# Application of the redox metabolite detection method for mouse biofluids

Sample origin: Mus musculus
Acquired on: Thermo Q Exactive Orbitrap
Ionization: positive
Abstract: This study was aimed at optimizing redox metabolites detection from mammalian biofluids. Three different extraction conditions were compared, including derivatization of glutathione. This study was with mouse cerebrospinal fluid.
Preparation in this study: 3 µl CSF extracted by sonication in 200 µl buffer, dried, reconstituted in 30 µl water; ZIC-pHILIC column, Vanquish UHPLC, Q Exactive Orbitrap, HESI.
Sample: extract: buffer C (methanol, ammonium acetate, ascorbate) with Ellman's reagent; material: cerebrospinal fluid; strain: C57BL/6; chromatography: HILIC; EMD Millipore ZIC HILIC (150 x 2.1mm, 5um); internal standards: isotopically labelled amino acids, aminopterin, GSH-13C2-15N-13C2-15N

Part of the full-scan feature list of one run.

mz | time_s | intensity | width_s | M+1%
174.076 | 537 | 3.8e4 | 7 | -
471.104 | 537 | 3.7e4 | 10 | -
115.050 | 537 | 3.4e4 | 10 | -
377.068 | 537 | 3.3e4 | 10 | -
577.412 | 537 | 2.9e4 | 9 | -
155.045 | 538 | 8.4e4 | 18 | -
259.128 | 538 | 8.1e4 | 12 | -
406.114 | 538 | 7.9e4 | 25 | -
291.068 | 538 | 6.1e4 | 6 | -
415.062 | 538 | 6.1e4 | 21 | -
450.104 | 538 | 4.9e4 | 7 | -
294.081 | 538 | 4.9e4 | 10 | -
170.092 | 538 | 4.7e4 | 9 | -
126.055 | 538 | 4.6e4 | 57 | -
183.149 | 538 | 4.3e4 | 19 | -
540.136 | 538 | 4.2e4 | 12 | -
347.077 | 538 | 4.1e4 | 7 | -
317.149 | 538 | 3.7e4 | 9 | -
114.055 | 538 | 3.2e4 | 15 | -
398.016 | 540 | 1.4e5 | 21 | -
417.042 | 540 | 7.7e4 | 19 | -
399.033 | 540 | 7.0e4 | 16 | -
566.060 | 540 | 6.4e4 | 13 | -
747.119 | 540 | 5.8e4 | 13 | -
645.033 | 540 | 4.1e4 | 9 | -
553.998 | 540 | 4.0e4 | 21 | -
283.059 | 540 | 2.8e4 | 7 | -
550.064 | 541 | 1.1e5 | 21 | -
266.086 | 541 | 9.5e4 | 12 | -
460.019 | 541 | 8.3e4 | 18 | -
293.097 | 541 | 8.1e4 | 22 | -
176.055 | 541 | 6.4e4 | 19 | -
189.050 | 541 | 5.7e4 | 18 | -
300.539 | 541 | 5.0e4 | 6 | -
355.283 | 541 | 3.3e4 | 15 | -
116.107 | 541 | 3.0e4 | 37 | -
394.078 | 543 | 1.2e5 | 21 | -
278.002 | 543 | 1.0e5 | 13 | -
744.091 | 543 | 9.7e4 | 15 | -
272.043 | 543 | 7.2e4 | 13 | -
275.087 | 543 | 7.1e4 | 21 | -
177.031 | 543 | 6.9e4 | 9 | -
201.050 | 543 | 5.7e4 | 13 | -
324.091 | 543 | 5.6e4 | 12 | -
297.039 | 543 | 5.3e4 | 22 | -
391.046 | 543 | 4.9e4 | 27 | -
322.076 | 544 | 1.3e5 | 18 | -
468.047 | 544 | 1.2e5 | 12 | -
97.028 | 544 | 7.7e4 | 13 | -
115.039 | 544 | 7.2e4 | 12 | -
411.033 | 544 | 6.3e4 | 7 | -
196.013 | 544 | 5.7e4 | 15 | -
276.039 | 544 | 5.3e4 | 10 | -
759.052 | 544 | 4.0e4 | 12 | -
218.066 | 544 | 3.9e4 | 10 | -
208.191 | 544 | 3.6e4 | 13 | -
199.031 | 546 | 1.2e5 | 12 | -
215.066 | 546 | 1.1e5 | 18 | -
351.055 | 546 | 1.0e5 | 22 | -
380.030 | 546 | 1.0e5 | 10 | -
367.149 | 546 | 9.3e4 | 18 | -
128.034 | 546 | 9.3e4 | 18 | -
257.076 | 546 | 8.5e4 | 19 | -
292.972 | 546 | 8.0e4 | 19 | -
467.547 | 546 | 7.5e4 | 12 | -
559.055 | 546 | 7.0e4 | 24 | 81
444.331 | 546 | 5.2e4 | 7 | -
439.034 | 546 | 5.0e4 | 12 | -
456.060 | 546 | 4.6e4 | 12 | -
417.009 | 546 | 4.4e4 | 12 | -
323.017 | 547 | 1.2e5 | 12 | -
575.034 | 547 | 1.2e5 | 24 | -
130.088 | 547 | 1.1e5 | 10 | -
516.032 | 547 | 1.0e5 | 15 | -
258.519 | 547 | 8.1e4 | 12 | -
326.095 | 547 | 8.0e4 | 12 | -
329.061 | 547 | 7.5e4 | 18 | -
208.081 | 547 | 7.0e4 | 21 | -
262.055 | 547 | 6.2e4 | 10 | -
507.035 | 547 | 6.1e4 | 9 | -
206.066 | 547 | 6.1e4 | 40 | -
350.528 | 547 | 6.0e4 | 10 | -
268.084 | 547 | 5.7e4 | 7 | -
145.049 | 547 | 5.7e4 | 24 | -
219.061 | 547 | 5.3e4 | 10 | -
219.047 | 547 | 4.9e4 | 7 | -
738.131 | 547 | 4.7e4 | 7 | -
395.027 | 547 | 4.5e4 | 7 | -
393.081 | 547 | 3.8e4 | 12 | -
375.539 | 549 | 1.2e5 | 12 | -
560.056 | 549 | 1.0e5 | 13 | -
147.066 | 549 | 9.9e4 | 21 | -
486.071 | 549 | 9.6e4 | 10 | -
364.055 | 549 | 9.5e4 | 13 | -
415.026 | 549 | 8.2e4 | 13 | -
559.072 | 549 | 7.3e4 | 10 | -
508.053 | 549 | 6.7e4 | 10 | -
593.040 | 549 | 6.6e4 | 12 | -
304.175 | 549 | 6.1e4 | 33 | -
150.084 | 549 | 5.1e4 | 13 | -
98.984 | 549 | 5.0e4 | 394 | -
413.037 | 549 | 4.9e4 | 12 | -
240.035 | 549 | 4.9e4 | 33 | -
340.000 | 549 | 4.9e4 | 10 | -
314.011 | 549 | 4.7e4 | 16 | -
430.064 | 550 | 9.7e4 | 13 | -
304.113 | 550 | 9.6e4 | 19 | -
368.048 | 550 | 8.8e4 | 13 | -
224.076 | 550 | 8.4e4 | 15 | -
500.054 | 550 | 7.9e4 | 9 | -
209.153 | 550 | 5.9e4 | 33 | -
197.055 | 550 | 5.1e4 | 13 | -
288.021 | 550 | 4.3e4 | 16 | -
91.769 | 550 | 2.9e4 | 12 | -
147.063 | 552 | 1.1e5 | 10 | -
130.037 | 552 | 9.3e4 | 16 | -
107.070 | 552 | 5.0e4 | 67 | -
380.241 | 552 | 3.9e4 | 62 | -
183.149 | 552 | 3.8e4 | 64 | -
128.018 | 553 | 9.4e4 | 10 | -
347.071 | 553 | 7.3e4 | 22 | -
377.038 | 553 | 7.1e4 | 27 | -
123.117 | 553 | 5.3e4 | 31 | -
124.039 | 553 | 4.7e4 | 37 | -
226.159 | 553 | 3.7e4 | 76 | -
123.080 | 553 | 3.2e4 | 7 | -
396.026 | 555 | 9.4e4 | 16 | -
751.062 | 555 | 7.6e4 | 18 | -
580.043 | 555 | 5.4e4 | 12 | -
289.054 | 555 | 4.9e4 | 25 | -
432.043 | 555 | 4.3e4 | 21 | -
88.112 | 555 | 3.6e4 | 15 | -
85.052 | 556 | 8.2e4 | 10 | -
214.986 | 556 | 8.2e4 | 25 | -
255.058 | 556 | 7.4e4 | 13 | -
287.221 | 556 | 6.5e4 | 19 | -
111.117 | 556 | 4.8e4 | 24 | -
153.127 | 556 | 4.6e4 | 10 | -
118.050 | 556 | 3.7e4 | 97 | -
79.021 | 556 | 3.2e4 | 10 | -
125.096 | 556 | 3.0e4 | 146 | -
405.020 | 558 | 8.5e4 | 13 | -
758.218 | 558 | 5.7e4 | 10 | -
115.112 | 558 | 5.3e4 | 69 | -
178.122 | 558 | 4.2e4 | 18 | -
237.018 | 558 | 4.2e4 | 9 | -
149.083 | 559 | 9.7e4 | 19 | -
252.997 | 559 | 9.1e4 | 27 | -
315.127 | 559 | 8.4e4 | 4 | -
172.080 | 559 | 7.5e4 | 19 | -
345.077 | 559 | 7.3e4 | 16 | -
130.067 | 559 | 6.1e4 | 15 | -
416.373 | 559 | 4.6e4 | 105 | -
147.097 | 559 | 4.5e4 | 22 | -
174.992 | 559 | 4.4e4 | 24 | -
150.026 | 559 | 3.9e4 | 42 | -
223.063 | 559 | 3.3e4 | 49 | -
128.071 | 559 | 2.8e4 | 15 | -
190.118 | 561 | 1.3e5 | 15 | -
133.061 | 561 | 1.1e5 | 16 | -
581.052 | 561 | 1.1e5 | 16 | -
268.102 | 561 | 1.0e5 | 31 | -
112.039 | 561 | 9.4e4 | 24 | -
415.211 | 561 | 7.0e4 | 6 | -
488.357 | 561 | 6.7e4 | 10 | -
366.064 | 561 | 6.6e4 | 9 | -
169.986 | 561 | 5.7e4 | 9 | -
331.092 | 561 | 5.6e4 | 6 | -
415.042 | 561 | 5.4e4 | 46 | -
294.227 | 561 | 4.9e4 | 34 | -
225.053 | 561 | 4.8e4 | 13 | -
404.012 | 561 | 4.3e4 | 10 | -
361.365 | 561 | 3.9e4 | 42 | -
170.093 | 561 | 3.8e4 | 15 | -
179.064 | 561 | 3.2e4 | 48 | -
203.143 | 561 | 3.1e4 | 13 | -
120.044 | 562 | 1.2e5 | 16 | -
397.022 | 562 | 9.0e4 | 15 | -
173.092 | 562 | 7.1e4 | 13 | -
339.103 | 562 | 6.9e4 | 24 | -
413.000 | 562 | 6.1e4 | 19 | -
464.143 | 562 | 4.6e4 | 13 | -
297.040 | 562 | 4.4e4 | 19 | -
154.050 | 562 | 4.1e4 | 42 | -
280.162 | 562 | 4.0e4 | 32 | -
169.133 | 562 | 3.8e4 | 39 | -
122.060 | 562 | 3.5e4 | 49 | -
103.956 | 562 | 3.4e4 | 35 | -
180.110 | 562 | 3.4e4 | 47 | -
200.164 | 562 | 3.3e4 | 49 | -
115.075 | 562 | 3.2e4 | 38 | -
394.352 | 562 | 3.1e4 | 41 | -
189.123 | 563 | 9.2e4 | 16 | -
419.017 | 563 | 7.3e4 | 18 | -
263.002 | 563 | 6.9e4 | 15 | -
278.124 | 563 | 5.5e4 | 28 | -
155.042 | 563 | 5.2e4 | 9 | -
261.144 | 563 | 3.9e4 | 7 | -
418.008 | 563 | 3.3e4 | 15 | -
257.076 | 563 | 3.1e4 | 42 | -
361.084 | 565 | 6.2e4 | 18 | -
236.977 | 565 | 4.8e4 | 21 | -
289.079 | 565 | 4.5e4 | 12 | -
160.120 | 565 | 3.7e4 | 46 | -
605.026 | 565 | 3.0e4 | 7 | -
535.264 | 565 | 2.7e4 | 35 | -
225.071 | 565 | 2.5e4 | 15 | -
345.042 | 566 | 4.5e4 | 18 | -
539.055 | 566 | 3.7e4 | 10 | -
168.123 | 566 | 3.1e4 | 40 | -
281.012 | 566 | 3.0e4 | 13 | -
192.070 | 566 | 2.0e4 | 10 | -
213.048 | 568 | 6.5e4 | 15 | -
348.089 | 568 | 4.2e4 | 15 | -
138.055 | 568 | 3.3e4 | 33 | -
583.044 | 568 | 3.1e4 | 7 | -
183.102 | 568 | 2.8e4 | 26 | -
193.122 | 568 | 2.3e4 | 32 | -
158.118 | 568 | 2.0e4 | 12 | -
398.982 | 569 | 3.3e4 | 17 | -
326.107 | 569 | 3.0e4 | 10 | -
332.005 | 569 | 2.8e4 | 38 | -
166.098 | 569 | 2.7e4 | 29 | -
118.068 | 569 | 2.6e4 | 46 | -
193.002 | 569 | 2.2e4 | 35 | -
435.011 | 571 | 8.1e4 | 21 | -
156.138 | 571 | 2.8e4 | 38 | -
142.086 | 571 | 2.3e4 | 12 | -
277.994 | 571 | 2.0e4 | 20 | -
127.039 | 571 | 1.9e4 | 15 | -
185.092 | 572 | 3.0e4 | 15 | -
219.097 | 572 | 2.8e4 | 10 | -
145.050 | 572 | 2.5e4 | 14 | -
233.027 | 572 | 2.5e4 | 12 | -
111.055 | 572 | 2.4e4 | 17 | -
244.190 | 572 | 2.3e4 | 27 | -
362.069 | 572 | 2.0e4 | 15 | -
170.129 | 574 | 5.5e4 | 33 | -
242.077 | 574 | 4.5e4 | 11 | -
148.025 | 574 | 3.7e4 | 73 | -
233.046 | 574 | 3.6e4 | 30 | -
250.051 | 574 | 3.5e4 | 32 | -
190.050 | 574 | 3.0e4 | 40 | -
449.366 | 574 | 2.8e4 | 35 | -
488.300 | 574 | 2.7e4 | 32 | -
520.436 | 574 | 2.6e4 | 20 | -
123.080 | 574 | 2.5e4 | 23 | -
355.068 | 574 | 2.3e4 | 13 | -
405.299 | 574 | 2.1e4 | 29 | -
237.108 | 575 | 1.2e5 | 26 | -
139.018 | 575 | 7.7e4 | 16 | -
448.290 | 575 | 4.2e4 | 87 | -
215.064 | 575 | 3.6e4 | 11 | -
465.376 | 575 | 3.6e4 | 55 | -
468.389 | 575 | 3.1e4 | 34 | -
127.075 | 575 | 3.1e4 | 58 | -
230.006 | 575 | 2.8e4 | 20 | -
305.268 | 575 | 2.7e4 | 27 | -
278.268 | 575 | 2.4e4 | 26 | -
169.170 | 575 | 2.2e4 | 14 | -
248.016 | 575 | 2.1e4 | 15 | -
249.095 | 577 | 7.4e4 | 14 | -
202.068 | 577 | 2.9e4 | 14 | -
226.097 | 577 | 2.6e4 | 43 | -
175.071 | 577 | 2.5e4 | 12 | -
374.062 | 577 | 2.1e4 | 14 | -
154.086 | 577 | 2.1e4 | 38 | -
242.985 | 578 | 4.0e4 | 14 | -
210.087 | 578 | 2.7e4 | 15 | -
539.163 | 578 | 2.6e4 | 18 | -
261.121 | 578 | 2.3e4 | 32 | -
150.014 | 580 | 3.9e4 | 14 | -
145.170 | 580 | 3.7e4 | 26 | -
198.038 | 580 | 2.7e4 | 9 | -
125.107 | 580 | 2.6e4 | 30 | -
288.105 | 580 | 2.4e4 | 9 | -
448.363 | 581 | 9.5e4 | 73 | -
263.073 | 581 | 6.5e4 | 23 | -
368.082 | 581 | 3.9e4 | 21 | -
412.046 | 581 | 3.8e4 | 15 | -
266.123 | 581 | 3.6e4 | 14 | -
340.393 | 581 | 3.6e4 | 32 | -
150.112 | 581 | 3.4e4 | 40 | -
240.142 | 581 | 3.4e4 | 46 | -
117.102 | 581 | 3.2e4 | 52 | -
309.129 | 581 | 3.2e4 | 8 | -
493.349 | 581 | 3.0e4 | 11 | -
362.211 | 581 | 2.9e4 | 44 | -
203.183 | 581 | 2.9e4 | 40 | -
89.055 | 581 | 2.9e4 | 14 | -
107.065 | 581 | 2.9e4 | 11 | -
176.055 | 581 | 2.7e4 | 26 | -
581.009 | 581 | 2.6e4 | 18 | -
127.050 | 581 | 2.5e4 | 26 | -
431.384 | 581 | 2.5e4 | 26 | -
131.118 | 581 | 2.5e4 | 35 | -
550.217 | 581 | 2.4e4 | 17 | -
521.381 | 581 | 2.4e4 | 12 | -
448.349 | 581 | 2.4e4 | 26 | -
140.118 | 581 | 2.4e4 | 30 | -
237.169 | 581 | 2.3e4 | 26 | -
533.387 | 581 | 2.1e4 | 20 | -
239.103 | 581 | 2.0e4 | 14 | -
106.086 | 581 | 2.0e4 | 12 | -
110.057 | 583 | 1.0e5 | 18 | -
234.077 | 583 | 9.4e4 | 85 | -
88.039 | 583 | 4.3e4 | 15 | -
243.965 | 583 | 3.1e4 | 21 | -
186.185 | 583 | 2.9e4 | 36 | -
79.043 | 583 | 2.7e4 | 12 | -
121.040 | 583 | 2.5e4 | 30 | -
116.107 | 583 | 2.5e4 | 35 | -
291.068 | 583 | 2.3e4 | 15 | -
760.217 | 583 | 1.9e4 | 8 | -
128.953 | 584 | 5.6e4 | 17 | -
153.071 | 584 | 4.9e4 | 15 | -
170.117 | 584 | 3.1e4 | 23 | -
159.065 | 584 | 2.7e4 | 20 | -
332.999 | 584 | 2.5e4 | 36 | -
126.066 | 584 | 2.4e4 | 12 | -
125.038 | 584 | 2.2e4 | 30 | -
686.199 | 584 | 2.1e4 | 36 | -
161.128 | 584 | 1.8e4 | 8 | -
407.269 | 586 | 1.1e5 | 62 | -
572.488 | 586 | 1.0e5 | 69 | -
284.196 | 586 | 9.0e4 | 67 | -
321.053 | 586 | 6.8e4 | 17 | -
576.410 | 586 | 6.1e4 | 34 | -
304.063 | 586 | 5.2e4 | 33 | -
438.378 | 586 | 4.2e4 | 49 | -
435.300 | 586 | 3.9e4 | 44 | -
424.363 | 586 | 3.9e4 | 35 | -
312.167 | 586 | 3.7e4 | 45 | -
173.165 | 586 | 3.1e4 | 35 | -
115.123 | 586 | 2.9e4 | 28 | -
275.257 | 586 | 2.6e4 | 17 | -
476.321 | 586 | 2.5e4 | 28 | -
198.112 | 586 | 2.3e4 | 29 | -
203.223 | 586 | 2.3e4 | 32 | -
216.063 | 586 | 2.2e4 | 9 | -
278.247 | 586 | 1.8e4 | 12 | -
464.373 | 588 | 1.1e5 | 62 | -
436.341 | 588 | 1.1e5 | 69 | 32
492.404 | 588 | 5.5e4 | 62 | -
214.059 | 588 | 3.6e4 | 11 | -
258.980 | 588 | 3.6e4 | 15 | -
403.305 | 588 | 3.4e4 | 102 | -
116.071 | 588 | 3.1e4 | 25 | -
75.093 | 588 | 2.9e4 | 33 | -
141.139 | 588 | 2.9e4 | 45 | -
204.134 | 588 | 2.8e4 | 27 | -
471.104 | 588 | 2.8e4 | 17 | -
181.008 | 588 | 2.5e4 | 30 | -
372.065 | 588 | 2.5e4 | 18 | -
132.102 | 588 | 2.4e4 | 26 | -
400.253 | 588 | 2.2e4 | 26 | -
404.235 | 588 | 1.9e4 | 9 | -
289.273 | 588 | 1.9e4 | 16 | -
195.138 | 588 | 1.9e4 | 17 | -
508.073 | 589 | 1.1e5 | 15 | -
329.061 | 589 | 3.5e4 | 24 | -
280.104 | 589 | 3.0e4 | 38 | -
530.055 | 589 | 2.7e4 | 11 | -
246.001 | 589 | 2.4e4 | 32 | -
231.097 | 589 | 2.3e4 | 11 | -
580.322 | 589 | 2.3e4 | 27 | -
285.119 | 589 | 2.3e4 | 12 | -
170.165 | 589 | 2.0e4 | 14 | -
203.143 | 589 | 2.0e4 | 23 | -
136.060 | 591 | 1.3e5 | 17 | -
340.087 | 591 | 3.6e4 | 40 | -
167.107 | 591 | 3.2e4 | 57 | -
180.159 | 591 | 2.7e4 | 25 | -
527.051 | 591 | 2.6e4 | 11 | -
124.041 | 591 | 2.4e4 | 38 | -
87.044 | 591 | 2.3e4 | 14 | -
99.055 | 591 | 2.1e4 | 11 | -
181.122 | 591 | 1.9e4 | 14 | -
505.069 | 592 | 1.0e5 | 14 | 26
139.018 | 592 | 1.0e5 | 21 | -
113.071 | 592 | 7.0e4 | 16 | -
196.980 | 592 | 4.4e4 | 26 | -
472.339 | 592 | 3.2e4 | 35 | -
452.010 | 592 | 2.8e4 | 21 | -
211.169 | 592 | 2.6e4 | 36 | -
177.100 | 592 | 2.5e4 | 11 | -
518.432 | 592 | 2.1e4 | 9 | -
278.012 | 592 | 2.1e4 | 19 | -
164.092 | 592 | 1.9e4 | 8 | -
113.107 | 594 | 1.0e5 | 104 | -
222.097 | 594 | 5.7e4 | 25 | -
182.165 | 594 | 4.0e4 | 85 | -
206.055 | 594 | 3.9e4 | 12 | -
150.128 | 594 | 3.0e4 | 41 | -
466.981 | 594 | 2.6e4 | 13 | -
422.337 | 594 | 2.5e4 | 40 | -
262.050 | 594 | 2.2e4 | 11 | -
127.112 | 594 | 2.2e4 | 27 | -
92.046 | 595 | 3.2e4 | 17 | -
220.177 | 595 | 2.7e4 | 35 | -
